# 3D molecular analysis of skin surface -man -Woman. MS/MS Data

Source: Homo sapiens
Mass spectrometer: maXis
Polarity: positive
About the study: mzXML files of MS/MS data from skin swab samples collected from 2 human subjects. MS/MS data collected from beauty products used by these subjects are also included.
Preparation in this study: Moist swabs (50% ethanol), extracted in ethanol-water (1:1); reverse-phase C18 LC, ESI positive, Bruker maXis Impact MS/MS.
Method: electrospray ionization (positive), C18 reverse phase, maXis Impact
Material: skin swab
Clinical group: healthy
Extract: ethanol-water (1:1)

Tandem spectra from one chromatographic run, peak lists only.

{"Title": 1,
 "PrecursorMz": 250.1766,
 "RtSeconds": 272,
 "peak_mz": [107.046, 115.960, 133.100, 139.116, 143.119, 145.066, 164.196, 169.954, 205.165, 211.985, 215.094, 228.082, 232.073, 235.093, 235.130, 242.152, 247.077, 247.296, 248.123, 250.177],
 "ab": [10, 7, 13, 10, 13, 16, 13, 9, 9, 9, 10, 14, 11, 11, 3, 12, 11, 8, 5, 100]}

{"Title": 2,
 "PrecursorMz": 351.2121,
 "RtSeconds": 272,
 "peak_mz": [119.064, 129.072, 172.937, 178.130, 181.077, 191.064, 224.099, 243.092, 249.105, 252.190, 268.003, 288.004, 295.124, 298.323, 303.159, 306.334, 314.169, 320.096, 329.125, 335.193, 349.175, 349.201],
 "ab": [55, 64, 44, 68, 54, 48, 50, 50, 55, 60, 50, 49, 48, 56, 49, 60, 56, 44, 57, 56, 51, 100]}

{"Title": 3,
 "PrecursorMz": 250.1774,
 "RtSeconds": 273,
 "peak_mz": [141.036, 145.105, 149.068, 170.964, 173.226, 183.199, 193.095, 205.153, 207.145, 209.118, 211.812, 211.974, 222.184, 233.154, 233.193, 234.188, 248.132, 250.178],
 "ab": [9, 8, 11, 11, 11, 11, 12, 12, 10, 5, 11, 6, 13, 15, 15, 10, 12, 100]}

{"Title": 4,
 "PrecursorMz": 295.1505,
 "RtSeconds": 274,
 "peak_mz": [123.041, 144.045, 155.967, 165.090, 183.095, 189.165, 209.112, 211.108, 234.115, 235.130, 244.105, 257.246, 259.201, 264.124, 293.172],
 "ab": [37, 66, 38, 38, 43, 46, 60, 49, 51, 61, 41, 14, 45, 15, 100]}

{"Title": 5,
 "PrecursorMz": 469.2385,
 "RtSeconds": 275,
 "peak_mz": [113.061, 119.090, 135.046, 139.112, 149.090, 154.050, 167.063, 200.113, 225.104, 267.128, 359.203, 409.287, 411.129, 447.216, 451.220, 453.658, 454.061, 466.241, 467.222, 467.260, 467.297, 469.242],
 "ab": [23, 20, 19, 24, 17, 21, 23, 22, 23, 17, 20, 18, 18, 18, 20, 21, 19, 19, 45, 69, 18, 100]}

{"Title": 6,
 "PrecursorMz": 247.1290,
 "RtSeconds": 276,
 "peak_mz": [101.952, 121.029, 127.000, 135.048, 136.058, 170.021, 193.812, 243.061, 245.135, 247.129],
 "ab": [15, 8, 13, 16, 11, 17, 11, 10, 16, 100]}

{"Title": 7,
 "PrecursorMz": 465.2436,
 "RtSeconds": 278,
 "peak_mz": [117.062, 191.084, 209.112, 249.105, 259.096, 265.137, 267.069, 295.059, 324.699, 331.150, 337.098, 339.188, 373.150, 409.202, 450.290, 454.723, 460.402, 462.386, 463.224, 463.244, 463.263, 465.246],
 "ab": [30, 33, 27, 36, 22, 32, 27, 30, 28, 30, 28, 26, 30, 28, 23, 30, 23, 23, 31, 23, 27, 100]}

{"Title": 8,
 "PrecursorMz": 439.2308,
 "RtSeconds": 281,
 "peak_mz": [123.041, 171.134, 203.168, 209.155, 220.759, 226.033, 227.088, 243.958, 262.322, 275.180, 301.076, 313.041, 314.127, 327.232, 328.190, 341.247, 395.164, 424.267, 425.243, 437.182, 437.269, 439.232],
 "ab": [15, 15, 17, 17, 18, 13, 12, 15, 19, 15, 14, 24, 24, 14, 18, 12, 12, 14, 19, 17, 36, 100]}

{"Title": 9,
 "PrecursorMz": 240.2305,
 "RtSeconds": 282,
 "peak_mz": [133.078, 135.117, 163.072, 184.100, 189.102, 201.086, 203.228, 211.100, 231.046, 232.058, 240.231],
 "ab": [27, 21, 26, 18, 32, 20, 17, 17, 16, 18, 100]}

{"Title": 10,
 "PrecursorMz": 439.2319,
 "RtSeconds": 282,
 "peak_mz": [97.029, 107.050, 109.078, 123.112, 133.102, 191.103, 211.062, 243.092, 269.152, 270.132, 281.135, 342.131, 344.760, 353.178, 362.208, 383.302, 383.458, 397.074, 423.235, 424.296, 437.228, 437.260],
 "ab": [36, 40, 58, 42, 48, 46, 37, 56, 52, 45, 52, 44, 35, 38, 52, 37, 37, 38, 40, 40, 100, 37]}

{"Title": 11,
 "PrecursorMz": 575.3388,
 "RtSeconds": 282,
 "peak_mz": [95.080, 227.127, 231.128, 245.138, 251.126, 262.013, 293.144, 319.854, 338.098, 353.275, 359.180, 369.223, 385.070, 412.672, 414.198, 417.217, 420.190, 463.272, 529.127, 558.358, 559.313, 573.314],
 "ab": [49, 44, 56, 56, 49, 57, 46, 44, 44, 45, 51, 45, 48, 45, 54, 85, 45, 57, 48, 48, 47, 100]}

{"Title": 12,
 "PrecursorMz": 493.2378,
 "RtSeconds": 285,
 "peak_mz": [135.055, 192.040, 209.057, 223.126, 233.148, 240.023, 249.112, 249.190, 351.173, 378.161, 395.288, 400.273, 409.166, 420.374, 456.754, 458.244, 460.270, 485.194, 491.210, 491.262, 491.338, 493.241],
 "ab": [23, 21, 23, 25, 22, 20, 21, 26, 20, 30, 25, 20, 28, 21, 23, 23, 26, 29, 21, 27, 45, 100]}

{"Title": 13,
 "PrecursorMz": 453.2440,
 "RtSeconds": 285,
 "peak_mz": [135.115, 141.091, 149.090, 164.107, 200.172, 227.127, 231.143, 267.160, 269.129, 279.233, 281.172, 337.190, 351.217, 391.230, 419.269, 438.254, 439.297, 450.767, 450.932, 451.241, 451.277, 453.249],
 "ab": [13, 13, 14, 19, 14, 14, 15, 15, 14, 16, 16, 12, 13, 12, 13, 16, 14, 13, 12, 36, 12, 100]}

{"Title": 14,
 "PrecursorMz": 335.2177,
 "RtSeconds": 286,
 "peak_mz": [153.090, 179.109, 188.140, 204.091, 219.118, 223.126, 225.139, 234.167, 248.180, 268.127, 273.124, 273.173, 275.114, 287.289, 290.211, 291.138, 295.183, 297.224, 298.278, 316.775, 332.778, 333.209],
 "ab": [79, 47, 75, 41, 60, 57, 53, 55, 53, 29, 27, 43, 39, 40, 49, 32, 43, 55, 36, 67, 32, 100]}

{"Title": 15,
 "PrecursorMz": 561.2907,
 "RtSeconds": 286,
 "peak_mz": [125.101, 137.063, 175.009, 249.153, 329.183, 353.193, 381.147, 391.695, 402.227, 413.243, 447.208, 449.762, 452.015, 515.228, 517.218, 522.359, 541.797, 543.269, 543.304, 543.345, 547.310, 559.333],
 "ab": [72, 93, 77, 67, 68, 83, 68, 100, 87, 67, 67, 73, 73, 75, 67, 73, 67, 77, 75, 72, 68, 93]}

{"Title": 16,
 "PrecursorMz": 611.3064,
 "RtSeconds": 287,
 "peak_mz": [245.135, 249.099, 303.221, 309.163, 313.091, 333.200, 370.218, 371.123, 425.289, 455.253, 464.121, 475.275, 520.373, 524.942, 535.027, 537.294, 549.222, 605.258, 608.342, 608.587, 609.268, 609.309],
 "ab": [50, 48, 53, 47, 77, 62, 55, 49, 56, 48, 53, 48, 48, 56, 70, 49, 100, 47, 56, 73, 88, 49]}

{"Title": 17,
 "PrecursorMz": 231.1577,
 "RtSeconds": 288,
 "peak_mz": [106.115, 108.089, 126.142, 135.055, 139.111, 157.118, 173.965, 186.123, 192.051, 194.169, 197.059, 213.155],
 "ab": [85, 54, 10, 19, 66, 78, 78, 100, 83, 42, 68, 66]}

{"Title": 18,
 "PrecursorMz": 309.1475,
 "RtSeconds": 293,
 "peak_mz": [76.110, 97.033, 107.050, 116.065, 118.070, 123.085, 131.082, 133.065, 137.058, 143.072, 146.032, 165.062, 181.064, 183.081, 191.084, 235.076, 236.083, 236.105, 249.124, 277.120, 281.153, 309.152],
 "ab": [23, 22, 23, 25, 20, 20, 21, 26, 25, 29, 22, 23, 26, 23, 22, 25, 32, 32, 22, 33, 24, 100]}

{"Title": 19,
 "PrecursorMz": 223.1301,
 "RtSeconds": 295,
 "peak_mz": [141.950, 142.974, 184.068, 195.066, 202.103, 205.972, 223.128],
 "ab": [17, 39, 50, 36, 35, 39, 100]}

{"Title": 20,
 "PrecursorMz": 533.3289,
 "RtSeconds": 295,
 "peak_mz": [107.096, 128.961, 133.986, 135.076, 153.092, 191.106, 197.039, 253.139, 263.100, 277.181, 329.172, 349.258, 356.801, 358.189, 387.244, 389.225, 397.253, 399.195, 413.255, 481.701, 523.183, 531.291],
 "ab": [87, 79, 75, 73, 65, 81, 76, 65, 100, 95, 65, 89, 67, 67, 75, 68, 68, 92, 71, 71, 70, 83]}

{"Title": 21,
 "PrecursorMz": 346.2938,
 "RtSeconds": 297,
 "peak_mz": [105.034, 113.992, 148.903, 163.071, 177.095, 189.034, 203.197, 208.247, 217.111, 219.051, 227.200, 228.205, 233.117, 241.008, 276.261, 282.947, 296.131, 302.117, 328.211, 329.215, 330.148, 346.296],
 "ab": [7, 7, 8, 8, 8, 7, 8, 10, 8, 8, 59, 8, 8, 9, 7, 7, 7, 7, 8, 7, 8, 100]}

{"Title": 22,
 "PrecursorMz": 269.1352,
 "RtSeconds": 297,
 "peak_mz": [109.032, 125.096, 131.083, 135.115, 154.082, 167.076, 167.140, 179.031, 210.866, 250.175, 251.168, 253.187, 254.249, 267.150, 269.136],
 "ab": [26, 21, 17, 21, 12, 20, 24, 22, 13, 22, 17, 11, 25, 22, 100]}

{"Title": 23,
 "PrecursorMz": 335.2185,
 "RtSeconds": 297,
 "peak_mz": [151.080, 154.920, 167.070, 221.150, 221.185, 239.096, 249.112, 275.131, 297.145, 297.300, 307.101, 311.192, 315.109, 316.216, 316.269, 317.300, 319.224, 333.169, 333.205, 333.265, 335.219],
 "ab": [8, 6, 6, 4, 9, 8, 6, 8, 7, 11, 7, 5, 8, 8, 4, 6, 7, 7, 25, 6, 100]}

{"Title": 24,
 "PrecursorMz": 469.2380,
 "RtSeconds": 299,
 "peak_mz": [154.045, 166.061, 200.911, 211.071, 235.097, 279.150, 279.190, 283.165, 308.110, 312.099, 324.143, 333.211, 369.659, 392.164, 400.791, 401.198, 427.225, 429.412, 456.333, 466.250, 467.253, 467.303],
 "ab": [89, 65, 79, 93, 72, 65, 81, 81, 63, 68, 67, 81, 60, 100, 61, 67, 60, 65, 63, 88, 95, 60]}

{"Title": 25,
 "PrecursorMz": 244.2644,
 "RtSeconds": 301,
 "peak_mz": [96.071, 133.101, 135.058, 144.095, 151.117, 173.163, 179.101, 193.156, 197.140, 242.202, 244.261],
 "ab": [10, 16, 19, 14, 8, 8, 10, 13, 15, 14, 100]}

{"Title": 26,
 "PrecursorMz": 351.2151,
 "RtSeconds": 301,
 "peak_mz": [112.966, 173.137, 182.018, 184.005, 215.022, 225.080, 225.116, 237.164, 238.155, 245.088, 251.088, 273.074, 285.174, 307.216, 327.203, 331.180, 332.310, 338.188, 349.001, 349.158, 349.197, 351.215],
 "ab": [17, 21, 5, 25, 19, 18, 25, 15, 17, 14, 14, 22, 10, 19, 18, 15, 17, 15, 12, 15, 22, 100]}

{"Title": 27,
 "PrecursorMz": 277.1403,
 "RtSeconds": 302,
 "peak_mz": [95.084, 105.070, 107.071, 125.060, 133.089, 147.082, 173.126, 183.024, 193.975, 196.107, 199.092, 201.187, 211.218, 217.768, 218.885, 233.148, 235.778, 248.089, 262.712, 275.028, 275.177, 277.141],
 "ab": [8, 7, 6, 6, 7, 5, 7, 7, 5, 5, 7, 6, 8, 6, 3, 2, 4, 7, 3, 4, 4, 100]}

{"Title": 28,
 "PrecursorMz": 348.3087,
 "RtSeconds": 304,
 "peak_mz": [139.117, 143.093, 177.087, 187.129, 205.156, 224.105, 237.112, 249.099, 251.123, 260.128, 288.207, 291.185, 291.287, 294.164, 301.107, 307.053, 307.192, 307.244, 325.120, 331.215, 340.193, 346.259],
 "ab": [62, 73, 73, 57, 59, 79, 89, 64, 34, 45, 71, 66, 43, 100, 89, 50, 93, 62, 61, 59, 75, 55]}

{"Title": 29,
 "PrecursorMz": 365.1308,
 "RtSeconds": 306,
 "peak_mz": [90.984, 128.068, 195.795, 208.005, 210.106, 226.950, 247.099, 252.111, 259.875, 287.232, 306.244, 317.091, 319.142, 331.176, 343.155, 346.318, 347.226, 348.252, 349.251, 349.303, 363.188, 363.236],
 "ab": [56, 61, 74, 80, 66, 57, 49, 90, 66, 72, 82, 61, 67, 57, 57, 51, 57, 67, 64, 89, 100, 49]}

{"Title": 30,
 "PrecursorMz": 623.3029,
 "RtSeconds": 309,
 "peak_mz": [196.922, 246.152, 283.151, 287.168, 288.911, 299.283, 307.147, 307.227, 395.248, 414.976, 444.158, 450.244, 451.262, 458.167, 493.237, 496.269, 580.303, 607.385, 611.389, 621.332, 621.390, 623.304],
 "ab": [21, 20, 25, 33, 21, 23, 25, 25, 31, 21, 20, 25, 28, 20, 23, 19, 32, 22, 25, 45, 24, 100]}

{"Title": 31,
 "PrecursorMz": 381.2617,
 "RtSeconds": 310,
 "peak_mz": [128.997, 136.089, 137.826, 156.074, 181.088, 183.113, 190.199, 207.139, 210.057, 223.135, 223.171, 247.102, 294.178, 295.193, 335.146, 345.156, 361.268, 373.173, 379.180, 379.244, 379.284, 381.260],
 "ab": [21, 17, 17, 18, 21, 17, 18, 13, 15, 17, 20, 19, 15, 14, 16, 14, 16, 17, 14, 16, 14, 100]}

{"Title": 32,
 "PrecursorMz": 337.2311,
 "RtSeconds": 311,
 "peak_mz": [121.106, 135.050, 170.019, 176.109, 207.211, 219.133, 223.126, 223.149, 231.128, 260.067, 265.151, 273.154, 292.198, 292.889, 303.696, 304.081, 313.200, 321.197, 329.172, 335.180, 335.218, 337.234],
 "ab": [22, 38, 23, 37, 23, 24, 28, 25, 24, 26, 26, 24, 26, 25, 24, 32, 25, 22, 26, 46, 100, 76]}

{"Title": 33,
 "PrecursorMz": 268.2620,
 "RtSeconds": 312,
 "peak_mz": [109.097, 122.986, 145.892, 156.015, 174.846, 178.845, 197.073, 238.254, 240.119, 250.258, 251.243, 256.064, 266.185, 266.241, 268.264],
 "ab": [24, 16, 19, 21, 7, 16, 19, 23, 23, 17, 9, 12, 20, 12, 100]}

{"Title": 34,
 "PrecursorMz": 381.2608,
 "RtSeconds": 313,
 "peak_mz": [139.053, 154.000, 161.132, 193.130, 206.078, 245.157, 252.196, 282.893, 293.168, 303.086, 309.257, 314.205, 319.259, 323.255, 325.151, 326.660, 334.210, 344.254, 363.254, 371.928, 379.252, 381.263],
 "ab": [36, 23, 26, 29, 31, 33, 31, 22, 29, 29, 26, 23, 26, 23, 35, 20, 25, 21, 29, 23, 44, 100]}

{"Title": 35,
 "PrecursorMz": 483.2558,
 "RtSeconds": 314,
 "peak_mz": [149.080, 173.113, 247.080, 255.132, 261.147, 282.164, 283.114, 283.208, 293.212, 295.230, 340.013, 366.219, 387.209, 411.101, 414.258, 423.272, 427.294, 465.320, 469.332, 480.260, 480.308, 483.250],
 "ab": [24, 21, 18, 22, 25, 28, 17, 22, 25, 25, 22, 17, 21, 25, 23, 19, 23, 20, 18, 23, 18, 100]}

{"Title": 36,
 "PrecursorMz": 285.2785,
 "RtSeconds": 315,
 "peak_mz": [121.095, 125.118, 131.037, 135.119, 170.133, 190.050, 206.873, 216.070, 219.100, 238.250, 239.142, 244.126, 246.964, 251.202, 267.199, 267.222, 268.209, 268.262, 269.261, 283.152, 283.184, 285.277],
 "ab": [33, 27, 33, 37, 23, 24, 35, 36, 40, 37, 45, 22, 27, 44, 42, 23, 37, 100, 72, 39, 29, 53]}

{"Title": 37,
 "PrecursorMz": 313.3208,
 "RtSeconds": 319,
 "peak_mz": [85.965, 102.103, 106.037, 109.099, 121.036, 121.099, 148.896, 149.056, 155.105, 155.143, 175.114, 193.194, 195.147, 221.197, 225.053, 244.095, 256.141, 268.250, 268.287, 277.221, 279.228, 313.321],
 "ab": [34, 37, 34, 40, 31, 33, 27, 33, 41, 34, 29, 41, 30, 31, 30, 40, 35, 38, 27, 31, 37, 100]}

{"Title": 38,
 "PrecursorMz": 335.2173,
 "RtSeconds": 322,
 "peak_mz": [160.983, 171.118, 179.066, 200.150, 207.133, 221.147, 241.193, 293.182, 303.280, 305.937, 319.199, 332.713, 333.119, 333.203, 335.217],
 "ab": [12, 12, 8, 17, 23, 13, 20, 18, 13, 12, 9, 9, 19, 18, 100]}

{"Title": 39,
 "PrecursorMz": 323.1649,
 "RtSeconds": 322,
 "peak_mz": [107.048, 126.908, 128.058, 133.066, 151.075, 171.089, 176.078, 177.111, 185.095, 212.049, 217.125, 227.061, 243.104, 260.192, 282.150, 285.161, 285.281, 307.180, 308.281, 321.107, 321.200, 323.165],
 "ab": [24, 27, 23, 43, 23, 27, 39, 24, 23, 22, 32, 32, 22, 35, 23, 31, 27, 23, 57, 86, 80, 100]}

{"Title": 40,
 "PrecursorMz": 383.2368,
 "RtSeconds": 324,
 "peak_mz": [116.069, 158.964, 195.113, 197.092, 241.073, 251.167, 267.805, 285.204, 286.173, 294.209, 294.267, 306.223, 317.767, 323.215, 335.174, 343.147, 353.668, 365.221, 371.249, 377.170, 381.181, 383.239],
 "ab": [21, 23, 30, 23, 23, 30, 22, 25, 22, 22, 21, 22, 30, 20, 25, 21, 32, 21, 26, 23, 23, 100]}

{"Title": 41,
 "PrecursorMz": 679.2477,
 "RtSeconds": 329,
 "peak_mz": [120.094, 219.092, 226.237, 233.154, 267.112, 293.138, 309.156, 337.103, 338.119, 340.913, 362.326, 365.011, 365.135, 365.190, 366.135, 367.233, 506.219, 521.232, 620.265, 635.177, 638.248, 677.398],
 "ab": [13, 10, 10, 10, 11, 12, 12, 36, 16, 11, 31, 11, 100, 22, 46, 11, 11, 13, 10, 12, 10, 14]}

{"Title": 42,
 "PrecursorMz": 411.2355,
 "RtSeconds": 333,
 "peak_mz": [123.118, 125.100, 126.095, 135.057, 138.025, 139.984, 181.184, 192.180, 209.991, 269.204, 271.177, 273.186, 289.059, 300.689, 309.162, 350.304, 367.325, 373.180, 378.130, 409.189, 409.271, 411.235],
 "ab": [13, 15, 11, 8, 9, 12, 12, 12, 11, 12, 16, 13, 11, 14, 9, 12, 8, 9, 8, 25, 12, 100]}

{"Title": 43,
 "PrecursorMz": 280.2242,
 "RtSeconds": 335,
 "peak_mz": [122.113, 126.095, 167.109, 177.135, 178.047, 217.169, 223.110, 235.998, 236.160, 241.070, 253.155, 280.223],
 "ab": [14, 14, 11, 18, 6, 13, 11, 11, 12, 12, 14, 100]}

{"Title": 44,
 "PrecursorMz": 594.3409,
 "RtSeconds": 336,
 "peak_mz": [125.098, 137.012, 149.054, 160.994, 177.047, 193.122, 211.051, 226.932, 253.143, 311.121, 337.104, 337.218, 338.104, 338.140, 339.236, 531.327, 557.289, 563.397, 566.231, 572.557, 577.387, 591.327],
 "ab": [11, 13, 11, 11, 10, 10, 10, 14, 10, 24, 100, 11, 16, 13, 10, 10, 10, 10, 11, 13, 10, 10]}

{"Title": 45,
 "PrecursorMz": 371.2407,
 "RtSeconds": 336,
 "peak_mz": [92.031, 97.082, 171.102, 211.132, 216.964, 227.130, 238.229, 243.036, 255.227, 289.185, 297.149, 308.281, 312.144, 313.242, 322.082, 330.137, 331.701, 333.367, 339.760, 351.911, 369.231, 371.246],
 "ab": [22, 17, 29, 26, 24, 29, 25, 17, 23, 25, 25, 26, 17, 31, 19, 20, 18, 21, 20, 23, 23, 100]}

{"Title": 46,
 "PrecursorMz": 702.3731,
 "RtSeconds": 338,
 "peak_mz": [158.904, 206.115, 207.139, 215.001, 227.190, 286.807, 298.701, 311.740, 347.167, 361.194, 365.118, 371.242, 375.216, 383.209, 386.266, 391.203, 439.280, 535.312, 569.356, 662.437, 685.409, 702.379],
 "ab": [68, 69, 77, 84, 69, 74, 66, 73, 79, 65, 90, 71, 100, 79, 68, 77, 73, 69, 69, 66, 68, 95]}

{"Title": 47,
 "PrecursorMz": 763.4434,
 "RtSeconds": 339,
 "peak_mz": [165.131, 182.126, 221.968, 234.088, 250.944, 293.169, 297.204, 311.164, 329.140, 338.104, 365.143, 415.213, 426.222, 437.201, 467.188, 481.287, 517.327, 606.478, 723.188, 745.441, 760.761, 761.408],
 "ab": [64, 59, 54, 57, 70, 80, 60, 63, 54, 60, 66, 61, 71, 59, 63, 89, 69, 64, 61, 64, 100, 73]}

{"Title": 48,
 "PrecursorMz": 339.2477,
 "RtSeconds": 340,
 "peak_mz": [88.121, 137.054, 142.943, 161.102, 192.043, 209.806, 220.059, 223.129, 247.127, 252.251, 263.849, 270.136, 289.811, 299.165, 299.983, 300.168, 317.179, 329.190, 336.054, 337.103, 337.256, 339.251],
 "ab": [8, 8, 9, 8, 6, 7, 7, 7, 7, 7, 8, 8, 8, 7, 10, 8, 14, 7, 7, 100, 8, 41]}

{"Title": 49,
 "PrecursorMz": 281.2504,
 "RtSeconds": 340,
 "peak_mz": [105.070, 169.096, 180.938, 184.216, 204.985, 214.188, 223.941, 224.117, 245.219, 262.929, 279.160, 279.196, 281.250],
 "ab": [41, 40, 9, 11, 5, 22, 26, 30, 28, 28, 33, 100, 32]}

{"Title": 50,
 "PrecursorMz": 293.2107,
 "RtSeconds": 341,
 "peak_mz": [116.058, 117.068, 123.103, 137.107, 147.080, 151.109, 152.111, 175.148, 207.142, 209.126, 215.121, 216.009, 223.133, 247.164, 247.199, 248.208, 249.055, 275.187, 276.195, 291.180, 291.297, 293.213],
 "ab": [26, 19, 19, 26, 27, 42, 27, 21, 27, 24, 21, 21, 32, 23, 23, 21, 25, 24, 22, 40, 20, 100]}

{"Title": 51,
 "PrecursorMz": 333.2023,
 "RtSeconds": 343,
 "peak_mz": [105.036, 149.061, 165.019, 218.844, 267.158, 268.121, 280.192, 289.178, 290.204, 292.157, 296.278, 303.183, 329.988, 331.214, 333.207],
 "ab": [24, 27, 19, 6, 45, 27, 20, 22, 18, 10, 27, 25, 12, 38, 100]}

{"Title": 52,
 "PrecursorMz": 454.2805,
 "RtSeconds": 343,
 "peak_mz": [199.148, 223.137, 253.180, 255.235, 283.118, 301.180, 307.188, 312.264, 317.172, 329.230, 341.185, 388.346, 396.281, 399.254, 430.130, 431.203, 437.346, 450.201, 452.226, 452.256, 452.294, 454.285],
 "ab": [35, 40, 28, 100, 29, 38, 28, 43, 41, 32, 45, 33, 36, 44, 32, 47, 30, 34, 36, 32, 37, 94]}

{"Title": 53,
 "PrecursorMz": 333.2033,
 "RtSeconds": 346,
 "peak_mz": [150.069, 155.101, 161.135, 191.913, 206.081, 227.001, 271.180, 277.168, 291.195, 293.175, 308.914, 316.162, 327.786, 331.141, 331.168, 331.210, 333.204],
 "ab": [38, 29, 19, 8, 31, 34, 27, 22, 19, 17, 21, 24, 20, 42, 26, 22, 100]}

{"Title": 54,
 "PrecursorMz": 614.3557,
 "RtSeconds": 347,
 "peak_mz": [256.089, 335.193, 337.138, 339.082, 341.167, 364.150, 399.847, 456.222, 458.784, 479.794, 537.201, 549.323, 567.742, 588.762, 598.986, 603.887, 609.372, 611.496, 611.782, 611.856, 611.935, 614.363],
 "ab": [27, 27, 23, 20, 21, 23, 20, 23, 22, 24, 20, 26, 27, 24, 29, 21, 23, 25, 31, 21, 21, 100]}

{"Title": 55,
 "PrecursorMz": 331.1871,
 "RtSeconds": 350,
 "peak_mz": [97.988, 149.095, 163.075, 184.140, 207.234, 211.097, 226.129, 229.093, 235.768, 261.108, 267.216, 277.135, 286.210, 289.153, 295.203, 312.271, 313.184, 315.190, 329.165, 329.226, 331.188],
 "ab": [25, 26, 21, 25, 32, 31, 25, 24, 41, 28, 41, 15, 16, 59, 20, 26, 32, 23, 22, 32, 100]}

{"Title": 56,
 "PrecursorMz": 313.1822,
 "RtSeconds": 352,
 "peak_mz": [91.053, 105.031, 109.097, 149.056, 149.129, 159.012, 162.850, 167.148, 177.026, 184.051, 198.127, 210.103, 221.182, 254.271, 257.126, 268.235, 279.226, 280.298, 295.169, 298.311, 311.213, 313.183],
 "ab": [47, 44, 36, 34, 36, 36, 47, 40, 36, 40, 35, 47, 30, 34, 25, 31, 30, 24, 20, 100, 24, 78]}

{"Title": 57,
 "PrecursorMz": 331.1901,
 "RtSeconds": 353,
 "peak_mz": [87.869, 92.056, 119.086, 149.065, 159.012, 200.046, 237.225, 253.214, 261.134, 264.234, 289.158, 295.161, 295.230, 295.271, 297.966, 306.854, 313.180, 313.239, 314.085, 324.143, 329.191, 331.192],
 "ab": [40, 34, 35, 70, 39, 37, 30, 94, 34, 34, 28, 40, 31, 40, 41, 36, 75, 23, 33, 37, 41, 100]}

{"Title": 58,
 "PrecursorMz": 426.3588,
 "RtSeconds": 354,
 "peak_mz": [105.070, 123.081, 171.118, 173.066, 192.037, 212.949, 267.177, 273.170, 275.190, 295.227, 307.258, 308.293, 357.151, 358.155, 367.150, 405.691, 409.331, 409.948, 417.221, 423.178, 424.337, 426.358],
 "ab": [16, 11, 12, 10, 12, 11, 14, 15, 11, 12, 13, 31, 11, 12, 15, 13, 20, 11, 12, 16, 13, 100]}

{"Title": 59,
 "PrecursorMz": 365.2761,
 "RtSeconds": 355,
 "peak_mz": [94.973, 132.085, 163.114, 226.950, 241.150, 304.175, 308.089, 317.204, 324.129, 325.139, 326.135, 327.002, 327.207, 343.992, 345.208, 349.169, 363.190, 363.246],
 "ab": [78, 46, 43, 75, 68, 56, 51, 51, 66, 100, 40, 24, 68, 37, 41, 60, 26, 46]}

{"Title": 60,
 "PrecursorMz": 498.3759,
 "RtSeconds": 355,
 "peak_mz": [137.096, 169.049, 207.131, 235.133, 236.150, 272.752, 293.236, 326.886, 344.276, 344.686, 355.140, 357.143, 365.306, 438.225, 438.270, 478.317, 483.301, 495.293, 495.369, 496.273, 496.349, 498.375],
 "ab": [34, 21, 22, 26, 31, 22, 33, 25, 20, 28, 19, 20, 24, 31, 21, 27, 24, 24, 20, 33, 47, 100]}

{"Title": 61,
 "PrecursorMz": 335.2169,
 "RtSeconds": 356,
 "peak_mz": [103.062, 128.886, 141.091, 152.097, 179.106, 193.197, 194.116, 201.156, 205.125, 221.079, 222.039, 251.117, 253.212, 254.219, 273.196, 287.208, 311.954, 315.186, 321.254, 331.918, 333.198, 335.218],
 "ab": [39, 30, 24, 38, 25, 19, 13, 42, 27, 24, 10, 22, 100, 27, 14, 25, 14, 27, 25, 21, 30, 72]}

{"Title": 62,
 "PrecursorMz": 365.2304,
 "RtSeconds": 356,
 "peak_mz": [132.090, 142.081, 158.969, 165.994, 179.154, 184.035, 209.152, 225.146, 241.144, 241.812, 251.123, 251.183, 252.102, 266.240, 307.096, 323.219, 325.143, 344.195, 345.204, 363.084, 363.216, 365.233],
 "ab": [38, 23, 26, 32, 18, 25, 27, 32, 50, 23, 31, 22, 23, 22, 30, 27, 27, 22, 28, 25, 22, 100]}

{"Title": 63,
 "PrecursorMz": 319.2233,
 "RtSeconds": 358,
 "peak_mz": [184.181, 207.059, 261.172, 291.776, 299.314, 301.048, 301.216, 303.089, 303.228, 311.269, 316.715, 317.219, 317.278, 319.226],
 "ab": [33, 27, 24, 26, 29, 20, 30, 31, 19, 24, 16, 29, 20, 100]}
